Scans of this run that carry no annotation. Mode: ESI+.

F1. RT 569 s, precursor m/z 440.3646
-----
1. (354.404, 1000)
2. (309.293, 941)
3. (421.514, 679)
4. (422.444, 413)
5. (131.129, 384)
6. (308.301, 303)
7. (367.397, 236)
8. (355.382, 200)
9. (381.387, 188)
10. (423.404, 181)
11. (382.419, 176)
12. (410.449, 169)
13. (310.384, 155)
14. (366.330, 129)
15. (132.137, 108)
16. (380.325, 88)
17. (408.328, 81)
18. (274.249, 77)
19. (412.421, 70)
20. (273.156, 70)
21. (384.350, 63)
22. (369.434, 62)
23. (404.344, 60)
24. (336.396, 59)
25. (431.652, 56)
26. (411.500, 52)
27. (368.325, 52)
28. (358.241, 52)
-----

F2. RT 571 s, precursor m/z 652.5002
-----
1. (635.479, 1000)
2. (309.231, 569)
3. (634.855, 222)
-----

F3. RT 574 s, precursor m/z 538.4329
-----
1. (521.697, 1000)
2. (283.284, 311)
3. (520.542, 116)
4. (334.362, 25)
5. (435.404, 24)
-----

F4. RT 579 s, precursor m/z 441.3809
-----
1. (423.330, 1000)
2. (422.500, 474)
3. (367.255, 462)
4. (381.317, 417)
5. (274.161, 389)
6. (424.215, 293)
7. (321.249, 289)
8. (383.311, 236)
9. (296.291, 203)
10. (268.143, 188)
11. (114.091, 162)
12. (315.264, 154)
13. (382.363, 148)
14. (299.256, 147)
15. (311.296, 137)
16. (320.361, 111)
17. (275.187, 108)
18. (384.363, 97)
19. (283.273, 95)
20. (394.394, 85)
21. (400.163, 81)
22. (273.156, 79)
23. (287.197, 77)
24. (335.141, 71)
25. (135.002, 66)
26. (325.360, 64)
27. (293.048, 63)
28. (405.420, 62)
-----

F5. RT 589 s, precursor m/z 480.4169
-----
1. (130.024, 1000)
2. (175.047, 772)
3. (313.177, 594)
4. (306.271, 473)
5. (379.291, 305)
6. (295.167, 210)
7. (243.081, 35)
8. (462.460, 27)
-----

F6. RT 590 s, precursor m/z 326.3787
-----
1. (309.380, 1000)
2. (184.188, 716)
3. (190.008, 424)
4. (202.129, 357)
5. (244.278, 276)
6. (195.247, 224)
7. (289.133, 180)
8. (256.159, 173)
9. (296.335, 160)
10. (151.174, 148)
11. (154.185, 135)
12. (123.083, 130)
13. (284.328, 119)
14. (197.175, 97)
15. (233.181, 84)
16. (290.347, 73)
17. (140.990, 73)
18. (264.278, 49)
19. (188.214, 45)
-----

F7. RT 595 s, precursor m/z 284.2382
-----
1. (284.238, 1000)
2. (284.297, 306)
3. (283.226, 87)
4. (283.264, 60)
5. (283.290, 50)
6. (284.145, 46)
7. (284.210, 17)
8. (284.199, 15)
9. (284.331, 12)
10. (284.057, 9)
11. (284.183, 8)
-----

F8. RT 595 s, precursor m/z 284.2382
-----
1. (267.264, 1000)
2. (266.202, 855)
3. (249.268, 597)
4. (248.274, 394)
5. (172.141, 163)
6. (83.073, 162)
7. (224.234, 139)
8. (158.002, 94)
9. (214.066, 92)
10. (185.175, 92)
11. (102.131, 87)
12. (142.064, 87)
13. (242.135, 84)
14. (219.087, 80)
15. (254.269, 69)
16. (109.116, 67)
17. (186.143, 66)
18. (252.210, 66)
19. (239.790, 65)
20. (112.006, 63)
21. (231.292, 60)
22. (208.179, 55)
23. (196.226, 51)
24. (72.985, 48)
25. (178.048, 46)
26. (150.137, 43)
27. (138.018, 42)
28. (210.166, 38)
-----

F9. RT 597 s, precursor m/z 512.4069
-----
1. (494.463, 1000)
2. (308.336, 768)
3. (216.123, 471)
4. (480.385, 189)
5. (409.358, 170)
6. (141.069, 166)
7. (184.089, 158)
8. (130.060, 68)
9. (248.164, 52)
10. (345.204, 36)
11. (231.128, 25)
-----

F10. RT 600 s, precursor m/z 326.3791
-----
1. (309.202, 1000)
2. (183.055, 783)
3. (308.210, 707)
4. (266.123, 417)
5. (296.312, 285)
6. (289.208, 251)
7. (172.073, 240)
8. (242.167, 238)
9. (294.116, 227)
10. (281.140, 217)
11. (307.326, 207)
12. (280.222, 172)
13. (194.189, 170)
14. (315.070, 166)
15. (314.040, 148)
16. (162.149, 139)
17. (178.998, 130)
18. (100.100, 120)
19. (190.198, 118)
20. (195.179, 114)
21. (230.115, 112)
22. (267.292, 105)
23. (232.145, 99)
24. (156.956, 95)
25. (277.284, 92)
26. (258.089, 87)
27. (88.106, 81)
28. (299.170, 80)
-----

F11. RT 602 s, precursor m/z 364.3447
-----
1. (272.282, 1000)
2. (290.260, 628)
3. (346.307, 538)
4. (271.283, 233)
5. (254.258, 190)
6. (345.326, 168)
7. (253.302, 74)
8. (270.293, 35)
9. (344.335, 21)
-----

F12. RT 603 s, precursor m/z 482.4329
-----
1. (409.371, 1000)
2. (336.383, 521)
3. (450.473, 305)
4. (437.413, 295)
5. (313.225, 144)
6. (308.307, 141)
7. (315.230, 120)
8. (380.410, 90)
9. (131.039, 75)
10. (464.425, 40)
11. (295.212, 38)
12. (314.251, 32)
13. (297.230, 29)
14. (381.462, 27)
15. (114.013, 25)
16. (465.434, 20)
-----

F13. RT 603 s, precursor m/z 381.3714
-----
1. (364.374, 1000)
2. (346.328, 277)
3. (363.382, 189)
4. (345.410, 68)
5. (353.399, 48)
6. (311.025, 36)
7. (362.371, 32)
-----

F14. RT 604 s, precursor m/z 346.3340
-----
1. (272.314, 1000)
2. (254.277, 331)
3. (271.341, 298)
4. (290.290, 187)
5. (253.280, 104)
6. (135.124, 59)
7. (121.114, 55)
8. (328.335, 55)
9. (97.085, 39)
10. (149.190, 37)
11. (270.290, 30)
12. (136.098, 28)
13. (95.100, 27)
14. (83.072, 26)
15. (252.269, 25)
16. (172.178, 23)
-----

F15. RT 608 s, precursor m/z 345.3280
-----
1. (271.264, 1000)
2. (253.220, 286)
3. (270.302, 262)
4. (289.228, 225)
5. (327.292, 96)
6. (252.180, 89)
7. (121.034, 58)
8. (135.048, 46)
9. (150.159, 35)
10. (98.135, 32)
11. (97.097, 30)
12. (114.130, 28)
13. (157.121, 28)
14. (171.216, 26)
15. (149.064, 26)
16. (309.353, 24)
17. (96.099, 23)
18. (283.173, 23)
19. (115.144, 23)
20. (111.132, 21)
21. (110.130, 21)
22. (136.008, 20)
23. (113.111, 20)
24. (140.155, 20)
-----

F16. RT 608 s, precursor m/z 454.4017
-----
1. (381.361, 1000)
2. (308.330, 942)
3. (380.419, 777)
4. (435.463, 568)
5. (147.087, 413)
6. (100.131, 384)
7. (436.441, 323)
8. (422.350, 167)
9. (309.334, 126)
10. (101.101, 115)
11. (130.112, 84)
12. (353.422, 78)
13. (310.385, 71)
14. (409.362, 61)
15. (426.459, 49)
16. (102.044, 38)
17. (437.344, 38)
18. (372.089, 36)
19. (355.167, 31)
20. (145.181, 22)
-----

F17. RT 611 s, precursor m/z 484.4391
-----
1. (451.398, 1000)
2. (411.335, 660)
3. (409.408, 598)
4. (309.275, 351)
5. (452.379, 257)
6. (131.022, 220)
7. (308.298, 154)
8. (114.119, 87)
9. (310.268, 69)
10. (132.023, 63)
11. (450.416, 46)
12. (220.059, 42)
-----

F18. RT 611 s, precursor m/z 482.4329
-----
1. (409.304, 1000)
2. (450.389, 269)
3. (308.276, 124)
4. (131.014, 57)
5. (409.927, 47)
-----

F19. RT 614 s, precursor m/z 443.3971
-----
1. (402.149, 1000)
2. (385.312, 344)
3. (324.300, 298)
4. (425.333, 108)
5. (361.126, 107)
6. (322.228, 100)
7. (277.186, 99)
8. (276.210, 75)
9. (323.226, 66)
10. (383.190, 53)
11. (308.330, 53)
12. (400.338, 39)
13. (420.168, 36)
14. (130.063, 35)
15. (426.313, 32)
16. (297.285, 27)
17. (337.309, 26)
18. (313.195, 26)
19. (398.202, 24)
20. (344.135, 23)
21. (311.185, 23)
22. (321.318, 20)
-----

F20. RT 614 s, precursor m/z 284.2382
-----
1. (284.238, 1000)
2. (283.264, 630)
3. (284.267, 287)
4. (284.296, 238)
5. (283.226, 59)
6. (284.331, 34)
7. (284.146, 31)
8. (283.137, 7)
9. (284.057, 7)
10. (284.178, 5)
-----

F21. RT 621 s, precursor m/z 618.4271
-----
1. (600.608, 1000)
2. (560.402, 773)
3. (533.500, 372)
4. (504.419, 161)
5. (601.564, 139)
6. (227.210, 115)
7. (483.545, 108)
8. (451.412, 97)
9. (515.290, 94)
10. (599.481, 86)
11. (561.387, 72)
12. (587.942, 69)
13. (545.421, 68)
14. (482.516, 65)
15. (558.209, 58)
16. (390.420, 54)
17. (279.298, 51)
18. (557.318, 51)
19. (337.361, 50)
20. (454.285, 50)
21. (532.636, 50)
22. (582.418, 46)
23. (538.747, 46)
24. (273.295, 45)
25. (351.430, 45)
26. (299.354, 43)
27. (450.665, 43)
28. (518.744, 42)
-----

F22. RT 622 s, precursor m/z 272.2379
-----
1. (254.307, 1000)
2. (211.953, 762)
3. (255.196, 657)
4. (162.094, 147)
5. (226.176, 116)
6. (121.144, 113)
7. (123.024, 112)
8. (227.038, 98)
9. (160.158, 94)
10. (228.153, 79)
11. (223.063, 78)
12. (195.189, 77)
13. (230.233, 69)
14. (107.033, 69)
15. (186.095, 68)
16. (129.104, 65)
17. (178.017, 57)
18. (237.203, 57)
19. (239.233, 42)
20. (111.139, 42)
21. (79.110, 40)
22. (211.097, 39)
23. (197.250, 37)
24. (184.054, 37)
25. (151.083, 36)
26. (73.057, 36)
27. (176.167, 36)
28. (157.158, 33)
-----

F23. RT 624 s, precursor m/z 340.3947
-----
1. (323.342, 1000)
2. (322.362, 853)
3. (137.018, 386)
4. (216.182, 375)
5. (265.238, 305)
6. (298.325, 303)
7. (111.126, 297)
8. (230.279, 235)
9. (266.321, 233)
10. (321.183, 216)
11. (281.997, 201)
12. (158.097, 200)
13. (295.202, 180)
14. (259.229, 179)
15. (289.337, 175)
16. (280.232, 172)
17. (296.291, 171)
18. (189.170, 171)
19. (123.149, 168)
20. (95.132, 164)
21. (159.110, 145)
22. (173.043, 144)
23. (244.255, 115)
24. (290.358, 115)
25. (163.110, 112)
26. (188.124, 112)
27. (131.088, 111)
28. (226.259, 107)
-----

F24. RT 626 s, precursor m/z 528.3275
-----
1. (225.102, 1000)
2. (301.160, 634)
3. (131.040, 608)
4. (433.269, 136)
5. (197.089, 129)
6. (147.050, 125)
7. (405.225, 91)
8. (209.145, 54)
9. (303.232, 52)
10. (329.195, 44)
11. (121.094, 27)
12. (207.089, 24)
-----

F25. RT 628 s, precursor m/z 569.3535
-----
1. (511.448, 1000)
2. (551.446, 552)
3. (227.223, 434)
4. (228.176, 294)
5. (552.587, 206)
6. (466.285, 165)
7. (402.285, 138)
8. (421.300, 116)
9. (403.261, 103)
10. (326.302, 80)
11. (510.410, 77)
12. (327.383, 75)
13. (439.426, 69)
14. (262.232, 68)
15. (199.156, 68)
16. (148.122, 64)
17. (534.521, 62)
18. (288.218, 57)
19. (348.291, 57)
20. (372.335, 54)
21. (495.738, 49)
22. (528.339, 47)
23. (135.173, 47)
24. (271.232, 46)
25. (423.436, 45)
26. (471.214, 45)
27. (524.278, 43)
28. (549.342, 43)
-----

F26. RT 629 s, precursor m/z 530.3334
-----
1. (226.067, 1000)
2. (130.993, 731)
3. (225.092, 700)
4. (302.120, 549)
5. (131.980, 490)
6. (227.090, 381)
7. (303.137, 367)
8. (301.095, 220)
9. (435.240, 170)
10. (147.009, 138)
11. (407.205, 113)
12. (198.071, 112)
13. (148.026, 105)
14. (197.051, 100)
15. (434.291, 90)
16. (133.074, 71)
17. (406.201, 59)
18. (209.174, 47)
19. (199.054, 45)
20. (330.212, 43)
21. (210.075, 42)
22. (305.189, 33)
23. (224.222, 33)
24. (304.126, 31)
25. (511.396, 26)
26. (331.173, 26)
27. (252.180, 25)
28. (121.084, 24)
-----

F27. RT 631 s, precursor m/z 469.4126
-----
1. (411.464, 1000)
2. (451.358, 737)
3. (315.381, 203)
4. (349.407, 192)
5. (449.372, 145)
6. (321.193, 139)
7. (395.238, 123)
8. (302.224, 120)
9. (452.400, 85)
10. (284.306, 78)
11. (309.359, 78)
12. (130.115, 74)
13. (339.296, 72)
14. (409.292, 67)
15. (283.230, 64)
16. (396.711, 64)
17. (450.506, 62)
18. (365.321, 40)
19. (265.257, 34)
20. (364.220, 32)
21. (161.160, 32)
22. (426.387, 31)
23. (247.192, 31)
24. (131.118, 29)
25. (235.269, 27)
26. (117.027, 24)
27. (303.359, 24)
28. (383.252, 22)
-----

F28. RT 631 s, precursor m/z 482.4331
-----
1. (409.380, 1000)
2. (450.411, 191)
3. (308.286, 87)
4. (131.045, 34)
-----

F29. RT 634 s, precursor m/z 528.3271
-----
1. (225.084, 1000)
2. (301.148, 700)
3. (131.033, 604)
4. (197.074, 142)
5. (433.191, 133)
6. (405.247, 114)
7. (147.047, 105)
8. (303.121, 59)
9. (209.105, 45)
10. (329.173, 41)
11. (207.032, 32)
12. (121.080, 29)
13. (235.160, 20)
-----

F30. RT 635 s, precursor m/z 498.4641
-----
1. (411.367, 1000)
2. (367.292, 179)
3. (404.321, 142)
4. (470.485, 133)
5. (480.313, 126)
6. (424.456, 109)
7. (288.099, 72)
8. (420.323, 58)
9. (481.392, 57)
10. (425.432, 56)
11. (392.409, 46)
12. (228.168, 38)
13. (331.229, 34)
14. (181.978, 25)
15. (466.438, 25)
16. (457.495, 25)
17. (234.229, 24)
18. (377.232, 23)
19. (419.296, 23)
20. (323.329, 20)
-----

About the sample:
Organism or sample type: Homo sapiens
Mass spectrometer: LTQ Orbitrap Velos
Strain: HEK293T-ACE2
Material: cells
Treatment: SARS-CoV-2 infection (USA-WA1/2020)
Dataset: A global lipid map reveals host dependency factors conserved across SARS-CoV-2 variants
